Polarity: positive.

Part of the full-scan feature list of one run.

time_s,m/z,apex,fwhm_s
955,658.573,4.2e1,6
955,546.475,3.2e1,8
955,639.622,2.6e1,4
956,636.591,7.9e1,21
956,608.573,6.7e1,6
956,553.513,5.1e1,25
956,688.617,4.5e1,15
956,678.636,4.1e1,5
956,520.442,3.0e1,4
956,732.666,1.9e1,5
956,184.987,6.2e1,5
956,621.562,4.5e1,4
956,607.553,4.3e1,4
956,686.593,3.3e1,5
956,301.138,1.8e1,7
956,720.680,1.8e1,5
956,612.617,1.4e1,4
957,540.512,6.6e1,22
957,652.624,4.3e1,8
957,614.521,4.2e1,5
957,570.552,3.7e1,5
957,647.579,3.4e1,4
957,523.327,3.0e1,4
957,667.638,2.0e1,6
957,658.585,5.1e1,6
957,577.508,3.7e1,4
957,555.517,3.2e1,3
957,716.635,3.0e1,10
957,482.443,2.9e1,6
957,718.670,2.5e1,4
957,427.284,2.3e1,7
957,740.648,1.5e1,5
957,507.439,1.4e1,6
958,650.608,6.6e1,16
958,625.602,3.6e1,3
958,508.453,3.5e1,5
958,589.510,3.0e1,6
958,112.519,2.9e1,5
958,226.942,2.0e1,6
958,523.458,1.9e1,6
